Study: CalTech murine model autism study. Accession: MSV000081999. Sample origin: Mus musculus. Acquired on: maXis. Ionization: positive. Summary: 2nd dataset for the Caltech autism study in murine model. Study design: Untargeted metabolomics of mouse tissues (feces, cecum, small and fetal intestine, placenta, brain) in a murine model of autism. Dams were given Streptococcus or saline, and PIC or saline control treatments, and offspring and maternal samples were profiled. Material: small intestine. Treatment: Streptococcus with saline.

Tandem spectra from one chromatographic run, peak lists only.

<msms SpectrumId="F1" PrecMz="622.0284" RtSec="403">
<peak_mz>232.9230 266.0049 269.9432 283.0193 285.9453 309.9595 336.9530 393.9651 411.9746 413.9725 455.9928 504.0743 507.5363 510.8864 530.1455 540.0108 577.7274 592.4740 602.0327 619.2935 620.2797 622.0270</peak_mz>
<ab>3 3 3 8 3 4 3 4 4 5 4 3 4 3 3 11 3 3 4 13 7 100</ab>
</msms>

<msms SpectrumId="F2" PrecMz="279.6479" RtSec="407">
<peak_mz>81.0597 83.0816 95.0849 104.1078 109.0993 118.9194 123.1180 125.0024 135.1202 136.9180 149.0104 153.0202 154.9464 167.1023 181.0330 184.0753 193.9616 203.9646 210.9665 238.1403 239.0964 240.0998</peak_mz>
<ab>15 14 31 14 15 14 20 72 16 21 19 15 26 19 17 97 15 20 23 28 20 100</ab>
</msms>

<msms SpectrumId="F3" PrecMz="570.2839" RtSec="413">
<peak_mz>91.0523 95.0891 106.0487 161.9674 173.0178 184.0746 211.1411 217.0100 268.1292 330.2420 385.2732 386.2767 387.2886 407.9485 426.0485 437.2704 471.1616 521.1997 552.2700 568.2690 568.3480 570.2794</peak_mz>
<ab>15 13 51 12 27 44 12 12 12 12 100 32 22 12 14 12 14 15 32 17 35 58</ab>
</msms>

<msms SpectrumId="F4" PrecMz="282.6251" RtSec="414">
<peak_mz>104.1069 110.9941 118.9170 129.1406 133.0645 136.9263 151.0059 154.9394 159.0344 159.0519 167.0267 184.0740 190.0168 197.1853 210.9686 227.1115 228.9852 232.9130 242.0800 249.0790 252.0947 259.1241</peak_mz>
<ab>68 61 49 66 71 68 61 100 68 80 49 71 49 66 49 78 88 59 73 51 76 51</ab>
</msms>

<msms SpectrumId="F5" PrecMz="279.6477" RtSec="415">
<peak_mz>95.0876 104.1075 112.9880 118.9236 124.9994 136.9298 148.1181 149.0111 154.9414 157.1045 162.9472 180.9612 183.1404 184.0763 188.0329 190.9760 198.9722 199.9874 240.0958 246.9922 273.0085</peak_mz>
<ab>20 65 23 41 39 41 19 45 23 20 32 37 22 100 19 22 36 19 28 22 29</ab>
</msms>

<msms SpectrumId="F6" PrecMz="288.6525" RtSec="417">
<peak_mz>79.0532 81.0653 104.1059 125.0002 142.9793 167.0364 170.9160 174.9571 175.0282 184.0750 190.9653 224.1070 237.9918 239.0490 240.0991 256.0013 256.0959 258.0369 262.1209 278.1247 280.0890 287.1409</peak_mz>
<ab>43 18 36 27 14 15 22 15 24 88 20 19 14 15 100 48 24 19 16 26 21 70</ab>
</msms>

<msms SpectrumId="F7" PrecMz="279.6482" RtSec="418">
<peak_mz>86.0969 95.0846 104.1080 112.9873 123.1184 131.0013 136.9328 137.1353 137.9387 154.9402 167.0211 172.9519 180.9546 181.0254 184.0747 216.9830 228.9834 240.1034 253.1490 254.9906 258.0592 271.1477</peak_mz>
<ab>46 33 91 19 25 42 49 21 19 29 24 41 43 21 100 41 47 71 19 29 20 57</ab>
</msms>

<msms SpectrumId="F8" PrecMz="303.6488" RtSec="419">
<peak_mz>120.9932 130.9759 133.0992 135.9244 155.0349 158.0450 162.9451 168.0456 184.0362 184.0734 198.9613 210.9870 212.9584 215.0578 240.0942 241.1618 243.1310 245.0030 265.0646 266.8844 269.1143 274.1175</peak_mz>
<ab>35 39 35 42 39 35 38 53 80 100 52 39 35 33 33 62 35 36 36 33 35 55</ab>
</msms>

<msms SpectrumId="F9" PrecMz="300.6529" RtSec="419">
<peak_mz>97.1007 116.1263 121.1057 125.1394 155.0854 164.9835 184.0730 185.0147 195.0301 196.0465 201.0266 209.1336 217.9977 254.9956 256.2199 266.9641 271.1444 280.1523 282.2464 291.1351 294.0919 299.1322</peak_mz>
<ab>52 59 48 50 67 41 52 48 59 59 45 43 43 59 71 41 52 100 41 41 41 66</ab>
</msms>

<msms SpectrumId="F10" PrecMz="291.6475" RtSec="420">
<peak_mz>79.0529 86.1003 99.0782 104.1063 112.9913 118.9214 149.0119 151.1001 163.0134 164.0111 210.9692 211.1047 214.9956 227.0321 228.9718 230.9767 240.0983 269.0705 273.0066 275.2089 277.7130 281.1314</peak_mz>
<ab>63 73 42 42 75 46 62 46 56 38 48 48 35 35 52 48 100 44 37 60 33 52</ab>
</msms>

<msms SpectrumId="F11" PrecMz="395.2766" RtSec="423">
<peak_mz>85.0351 86.0616 115.0560 117.0696 163.1464 207.1045 228.9211 270.1169 299.8932 319.9886 320.9969 327.1480 327.1770 338.1079 339.2206 344.0694 353.2041 367.6666 391.0084 393.2590 393.3064 395.2722</peak_mz>
<ab>10 11 8 11 8 9 9 12 15 14 10 8 8 8 9 10 31 11 9 17 10 100</ab>
</msms>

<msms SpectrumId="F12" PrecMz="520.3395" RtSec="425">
<peak_mz>86.0967 104.1078 105.1114 124.9985 146.9827 147.9855 184.0739 185.0701 186.0738 313.2774 314.2801 337.2715 412.9095 433.2379 434.2380 459.2454 460.2506 461.2604 502.3386 518.2657 518.3195 520.3367</peak_mz>
<ab>17 34 5 13 26 6 83 8 4 18 7 7 4 6 5 15 6 4 7 8 78 100</ab>
</msms>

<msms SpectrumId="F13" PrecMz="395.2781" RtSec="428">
<peak_mz>81.0705 125.1281 139.1447 172.9528 181.0089 184.9862 202.9549 293.1564 296.2910 310.1198 311.1825 312.1895 329.1919 333.2601 335.1899 347.2135 348.2156 375.2676 379.2289 393.1502 393.2585 395.2764</peak_mz>
<ab>5 5 5 7 7 4 6 5 7 5 16 4 7 7 7 10 5 4 5 5 7 100</ab>
</msms>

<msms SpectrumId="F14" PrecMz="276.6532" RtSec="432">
<peak_mz>79.0547 81.0685 93.0709 95.0836 123.1186 137.1288 139.0297 163.1512 166.0579 169.0444 173.1316 177.1317 184.0687 187.1469 191.0635 191.1414 209.1507 214.1215 214.9454 221.1174 255.9992 261.2186</peak_mz>
<ab>18 24 25 100 27 26 17 18 18 19 25 26 18 20 17 21 19 20 23 29 22 17</ab>
</msms>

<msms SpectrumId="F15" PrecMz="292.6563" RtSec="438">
<peak_mz>86.0939 104.1097 107.0880 125.0031 136.9330 138.0992 166.0311 172.9517 180.9611 198.9664 208.0084 210.9802 235.9532 240.0924 244.0231 256.9913 268.0042 269.1179 270.0398 274.1187 275.1992 275.7522</peak_mz>
<ab>38 36 88 100 41 35 38 50 38 65 41 38 39 55 45 53 44 36 83 62 36 65</ab>
</msms>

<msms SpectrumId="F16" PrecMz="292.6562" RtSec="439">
<peak_mz>121.0971 124.9998 136.9339 149.0233 158.0389 159.1149 164.1137 167.0264 173.1322 184.0732 191.0186 201.9695 213.9383 238.9780 240.1044 248.0638 256.8949 260.1128 267.9510 275.1887 277.2214 284.1480</peak_mz>
<ab>42 98 44 46 60 40 50 58 40 100 40 42 44 52 86 40 46 60 62 54 46 58</ab>
</msms>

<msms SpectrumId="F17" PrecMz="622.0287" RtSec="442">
<peak_mz>209.0166 212.9077 243.2894 295.9214 311.7840 311.9494 323.2262 353.1983 370.7219 392.9690 393.9684 421.0439 435.9722 475.9951 477.9868 540.0046 542.3008 560.9767 566.3538 584.2500 619.3721 622.0292</peak_mz>
<ab>4 5 4 4 4 4 6 4 6 4 5 4 4 8 4 7 4 4 4 7 21 100</ab>
</msms>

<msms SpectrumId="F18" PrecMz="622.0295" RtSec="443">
<peak_mz>104.1100 173.9940 244.2913 245.9376 274.9353 287.9463 290.9315 301.1715 309.9514 319.2247 393.9796 441.2405 457.9726 480.3138 510.0648 539.9622 540.0004 556.5131 558.0223 619.3641 620.3592 622.0288</peak_mz>
<ab>3 2 2 3 2 5 2 2 2 3 4 3 3 3 3 3 3 3 5 11 4 100</ab>
</msms>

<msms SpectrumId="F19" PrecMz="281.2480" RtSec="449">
<peak_mz>81.0681 83.0834 97.1031 104.1048 118.9228 131.0014 149.0137 154.9423 158.0382 162.9480 172.9511 180.9602 184.0743 193.1585 198.9682 210.9662 216.9758 228.9767 240.1005 245.2286 263.2341 272.1495</peak_mz>
<ab>11 15 13 33 17 22 32 17 13 16 10 14 100 10 25 15 15 14 28 19 12 12</ab>
</msms>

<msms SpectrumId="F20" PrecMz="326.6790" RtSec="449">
<peak_mz>81.0673 93.0710 104.1074 109.0960 112.9934 119.0804 138.9185 139.1290 149.0101 149.0985 154.9423 163.0163 174.9558 181.0239 184.0745 190.9633 237.0602 269.2515 281.1509 282.1477 287.0474 290.1661</peak_mz>
<ab>19 32 35 19 20 19 20 31 32 18 36 19 26 18 31 21 19 25 19 30 27 100</ab>
</msms>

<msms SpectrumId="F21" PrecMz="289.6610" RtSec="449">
<peak_mz>81.0670 104.1055 109.0673 123.1159 165.1716 170.9145 184.0770 188.9195 192.9576 211.9305 239.0638 240.0992 240.8233 252.9773 256.0051 258.1092 258.1551 265.2558 269.0030 279.1520 281.1604 287.6862</peak_mz>
<ab>16 25 15 23 25 14 32 14 16 16 16 100 17 16 37 15 20 29 14 20 34 25</ab>
</msms>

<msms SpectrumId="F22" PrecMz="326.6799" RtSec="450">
<peak_mz>95.0175 112.9907 131.0009 136.9256 140.9269 169.0431 172.9625 184.0741 226.0180 228.9759 235.2122 240.0950 253.1468 272.1373 280.8370 281.1675 281.3334 290.1642 304.9232 310.1569 314.0418 326.6773</peak_mz>
<ab>19 27 28 19 19 19 19 67 17 27 31 22 17 21 18 35 22 100 17 26 28 27</ab>
</msms>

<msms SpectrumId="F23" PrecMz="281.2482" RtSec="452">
<peak_mz>81.0708 93.0680 97.1006 118.9172 125.1357 135.1159 137.1328 138.9286 150.1372 163.1549 172.9567 184.0756 189.1642 190.9624 193.1584 221.2294 225.1820 245.2233 246.9846 263.2366 279.2344 281.2453</peak_mz>
<ab>100 56 85 71 73 43 52 47 56 66 90 63 42 59 75 49 87 57 51 66 92 53</ab>
</msms>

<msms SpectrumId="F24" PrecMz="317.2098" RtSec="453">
<peak_mz>88.0347 91.0538 97.1018 127.0686 149.0514 154.9157 159.0055 160.9318 166.0892 175.0480 181.0263 184.0759 192.9099 199.1460 217.9880 252.0065 257.8584 258.9418 273.9005 296.0593 312.0319 317.2094</peak_mz>
<ab>10 14 6 7 7 6 10 10 7 13 6 6 6 7 10 8 13 11 6 8 6 100</ab>
</msms>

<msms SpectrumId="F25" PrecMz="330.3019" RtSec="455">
<peak_mz>88.0720 97.0254 106.0867 113.1328 123.0789 131.0816 143.1176 149.0635 167.0285 185.1158 187.1430 193.0778 202.0096 214.1241 225.8987 269.2509 275.0818 283.1912 291.1423 312.9081 318.8951 330.3022</peak_mz>
<ab>19 9 10 9 10 10 10 8 13 10 8 15 9 11 10 17 10 9 9 9 9 100</ab>
</msms>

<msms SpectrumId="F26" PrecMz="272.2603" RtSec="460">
<peak_mz>83.0899 95.0842 102.0973 116.9705 136.9326 154.9449 158.0031 172.9563 197.0472 203.1047 215.1283 219.2118 226.9031 229.0702 232.9327 235.2035 237.2217 242.0977 244.2642 250.9512 254.2540 272.2586</peak_mz>
<ab>25 24 12 12 20 30 14 23 12 15 12 27 13 13 12 25 29 16 29 13 32 100</ab>
</msms>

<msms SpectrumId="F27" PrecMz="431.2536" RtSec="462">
<peak_mz>96.0901 139.0075 184.0618 230.9164 262.0911 322.0170 337.1816 337.2082 338.0964 353.2022 355.2150 370.1421 371.1566 373.2274 376.2462 379.0881 395.2774 396.2826 406.2680 429.2502 429.2755 431.2545</peak_mz>
<ab>5 5 4 4 6 5 7 14 5 9 10 4 7 6 4 5 81 14 5 7 6 100</ab>
</msms>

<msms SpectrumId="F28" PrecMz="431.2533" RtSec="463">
<peak_mz>140.9801 175.1497 184.0754 210.8618 240.1019 310.0348 335.1556 335.1781 337.1511 337.2019 372.0026 389.3153 389.8311 389.9551 391.0301 395.2746 396.2166 396.2879 397.2688 425.7621 429.2443 429.2885</peak_mz>
<ab>9 8 7 9 10 9 9 9 10 16 9 8 14 13 10 100 8 12 18 10 17 12</ab>
</msms>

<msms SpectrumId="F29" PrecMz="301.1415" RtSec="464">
<peak_mz>91.0494 123.0906 133.0521 133.0687 133.0935 155.1366 181.0270 184.0721 199.9347 212.1420 222.9326 230.1973 240.0984 243.2158 245.0811 251.9887 261.1027 279.1010 283.0031 285.0029 299.3038 301.1425</peak_mz>
<ab>5 7 6 6 8 7 8 5 5 5 6 6 9 5 5 7 11 5 7 6 6 100</ab>
</msms>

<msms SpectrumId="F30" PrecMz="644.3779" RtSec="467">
<peak_mz>122.0601 140.0666 152.0724 188.0921 206.1021 290.9684 294.0672 311.9911 318.0016 341.2563 341.3077 342.3111 542.3344 543.3230 560.3369 561.3322 590.3383 608.3448 608.3819 626.3699 627.3654 644.3817</peak_mz>
<ab>7 13 11 44 13 8 8 7 6 10 89 33 15 7 44 7 9 14 10 24 12 100</ab>
</msms>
